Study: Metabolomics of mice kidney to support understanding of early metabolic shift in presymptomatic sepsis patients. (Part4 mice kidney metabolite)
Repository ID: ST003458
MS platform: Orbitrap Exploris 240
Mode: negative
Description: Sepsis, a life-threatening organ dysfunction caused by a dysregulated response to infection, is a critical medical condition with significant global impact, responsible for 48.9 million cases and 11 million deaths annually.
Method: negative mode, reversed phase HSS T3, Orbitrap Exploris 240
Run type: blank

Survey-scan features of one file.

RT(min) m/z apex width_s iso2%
11.25 369.878 3.5e4 11 -
11.25 171.932 3.3e4 7 -
11.25 657.717 3.3e4 12 -
11.25 246.908 3.2e4 12 -
11.25 236.920 3.0e4 11 -
11.25 206.966 3.0e4 12 -
11.25 466.795 3.0e4 10 -
11.26 292.883 4.6e4 157 -
11.26 738.767 4.4e4 40 -
11.26 89.941 4.2e4 37 -
11.27 218.868 3.3e4 35 -
11.27 266.919 3.2e4 10 -
11.27 251.852 3.1e4 5 -
11.27 214.926 2.8e4 7 -
11.27 177.952 2.7e4 4 -
11.27 517.780 2.5e4 5 -
11.28 544.818 4.2e4 61 -
11.28 349.903 3.9e4 4 -
11.28 173.876 2.8e4 4 -
11.30 141.936 3.8e4 16 -
11.31 157.863 4.3e4 126 -
11.31 209.919 4.1e4 5 -
11.31 178.904 3.8e4 7 -
11.31 155.897 3.0e4 7 -
11.31 417.848 3.0e4 9 -
11.32 135.895 3.9e4 7 -
11.32 594.838 3.3e4 7 -
11.32 731.719 2.8e4 7 -
11.32 238.859 2.5e4 5 -
11.33 117.000 2.5e4 9 -
11.34 172.909 4.4e4 53 -
11.34 199.887 3.8e4 5 -
11.34 231.871 3.5e4 5 -
11.34 261.881 2.7e4 3 -
11.34 522.776 2.7e4 7 -
11.35 223.902 1.1e5 18 -
11.35 372.901 4.6e4 4 -
11.36 425.170 4.5e4 27 -
11.36 115.903 3.8e4 16 -
11.36 455.786 3.8e4 16 -
11.36 239.870 3.2e4 7 -
11.36 136.906 3.1e4 24 -
11.36 328.891 3.1e4 60 -
11.36 280.869 2.9e4 7 -
11.36 319.890 2.6e4 6 -
11.37 302.874 4.0e4 40 -
11.37 624.755 3.7e4 34 -
11.37 159.887 3.1e4 28 -
11.37 330.899 3.1e4 9 -
11.37 344.864 3.1e4 11 -
11.37 493.819 2.7e4 5 -
11.38 278.889 4.2e4 38 -
11.38 215.934 3.7e4 24 -
11.38 464.164 3.4e4 26 -
11.38 630.764 2.7e4 5 -
11.38 860.676 2.6e4 3 -
11.41 175.910 4.7e4 70 -
11.41 130.984 4.4e4 21 -
11.41 583.810 4.0e4 13 -
11.41 561.865 3.5e4 9 -
11.41 340.203 3.3e4 16 -
11.41 624.708 3.3e4 11 -
11.41 477.778 3.3e4 8 -
11.41 474.781 3.1e4 9 -
11.41 523.813 2.6e4 10 -
11.42 297.864 5.2e4 13 -
11.42 367.877 3.7e4 5 -
11.42 624.804 3.6e4 9 -
11.42 437.814 3.2e4 5 -
11.42 229.862 3.0e4 12 -
11.42 325.907 3.0e4 4 -
11.43 342.854 4.3e4 51 -
11.43 236.879 3.7e4 16 -
11.43 793.690 3.4e4 10 -
11.43 520.910 3.3e4 9 -
11.43 669.749 3.3e4 6 -
11.43 187.098 3.2e4 9 -
11.43 343.893 3.1e4 11 -
11.43 203.074 2.9e4 5 -
11.44 256.867 4.3e4 20 -
11.44 339.807 3.4e4 28 -
11.45 216.870 4.4e4 35 -
11.45 413.194 4.1e4 11 -
11.45 75.009 3.5e4 9 -
11.45 181.908 3.5e4 29 -
11.45 266.896 3.0e4 3 -
11.45 525.772 2.9e4 5 -
11.45 355.849 2.6e4 6 -
11.46 151.884 4.6e4 66 -
11.46 527.808 3.9e4 11 -
11.46 297.925 3.9e4 37 -
11.46 754.739 3.8e4 30 -
11.46 274.960 3.1e4 23 -
11.46 553.876 2.9e4 6 -
11.46 237.959 2.6e4 9 -
11.47 261.881 3.5e4 13 -
11.47 306.860 3.2e4 11 -
11.47 327.906 3.2e4 18 -
11.48 308.863 4.4e4 11 -
11.48 128.871 3.2e4 9 -
11.48 195.811 3.0e4 13 -
11.48 778.712 3.0e4 7 -
11.49 353.849 4.8e4 37 -
11.49 147.935 3.1e4 10 -
11.49 177.952 2.8e4 12 -
11.49 135.895 2.7e4 7 -
11.50 223.901 1.2e5 17 -
11.50 349.867 5.3e4 13 -
11.50 489.826 4.4e4 115 -
11.50 641.777 3.4e4 16 -
11.50 119.033 2.9e4 9 -
11.52 197.924 7.0e4 8 -
11.52 102.942 4.0e4 11 -
11.53 216.883 6.6e4 24 -
11.53 454.135 3.2e4 22 -
11.53 155.897 2.7e4 9 -
11.54 756.740 3.1e4 9 -
11.55 468.816 3.9e4 22 -
11.55 374.132 3.5e4 7 -
11.56 271.228 5.2e4 6 -
11.56 164.836 4.4e4 36 -
11.56 195.855 2.9e4 6 -
11.57 518.831 4.1e4 11 -
11.57 147.939 3.6e4 3 -
11.57 233.890 3.6e4 18 -
11.57 433.872 3.3e4 26 -
11.57 206.855 3.3e4 19 -
11.57 250.884 3.3e4 12 -
11.57 556.720 3.2e4 13 -
11.57 320.833 2.8e4 24 -
11.57 187.873 2.6e4 7 -
11.57 552.795 2.6e4 5 -
11.58 182.902 3.4e4 26 -
11.59 464.802 2.9e4 14 -
11.59 290.890 2.9e4 11 -
11.59 275.879 2.8e4 5 -
11.59 605.758 2.5e4 7 -
11.60 619.767 4.2e4 66 -
11.60 162.934 4.0e4 20 -
11.60 386.860 3.4e4 3 -
11.60 744.784 3.1e4 7 -
11.60 154.974 2.7e4 9 -
11.61 340.203 3.5e4 41 -
11.61 297.925 3.3e4 16 -
11.61 414.851 2.6e4 5 -
11.62 524.775 5.2e4 47 -
11.62 507.876 4.8e4 53 -
11.62 170.833 3.8e4 40 -
11.62 191.946 3.5e4 20 -
11.62 188.888 3.3e4 26 -
11.64 191.932 4.5e4 23 -
11.64 463.890 3.7e4 26 -
11.64 136.906 3.5e4 41 -
11.64 679.705 2.5e4 5 -
11.65 644.850 3.9e4 35 -
11.65 224.908 3.7e4 8 -
11.66 141.936 3.3e4 14 -
11.66 541.824 2.9e4 11 -
11.66 561.865 2.7e4 7 -
11.67 657.749 5.1e4 171 -
11.67 339.233 4.7e4 5 -
11.68 414.850 4.4e4 11 -
11.68 248.922 2.7e4 5 -
11.69 146.884 3.9e4 111 -
11.69 101.981 3.6e4 5 -
11.69 102.957 3.4e4 10 -
11.69 344.864 3.3e4 16 -
11.69 114.949 2.7e4 8 -
11.70 672.780 4.1e4 26 -
11.70 425.170 3.9e4 30 -
11.70 398.887 3.6e4 26 -
11.70 250.884 3.3e4 9 -
11.70 464.880 2.8e4 9 -
11.70 195.855 2.8e4 9 -
11.70 206.979 2.7e4 33 -
11.71 120.908 4.7e4 44 -
11.71 232.840 3.4e4 31 -
11.71 617.767 3.4e4 9 -
11.71 178.904 2.6e4 8 -
11.72 349.867 5.3e4 32 -
11.72 210.867 3.3e4 9 -
11.72 117.000 3.1e4 10 -
11.75 680.057 5.7e4 5 -
11.75 670.029 5.0e4 5 -
11.75 197.808 4.6e4 29 -
11.75 297.864 4.5e4 11 -
11.75 84.991 3.9e4 19 -
11.75 187.097 3.4e4 16 -
11.75 206.966 2.9e4 28 -
11.75 539.825 2.7e4 4 -
11.75 482.811 2.6e4 4 -
11.75 748.725 2.5e4 12 -
11.76 218.952 3.7e4 28 -
11.76 270.971 3.2e4 23 -
11.76 166.994 2.6e4 19 -
11.76 318.798 2.5e4 6 -
11.77 690.749 3.3e4 7 -
11.78 223.901 1.1e5 7 -
11.78 190.888 4.0e4 64 -
11.78 493.819 3.1e4 8 -
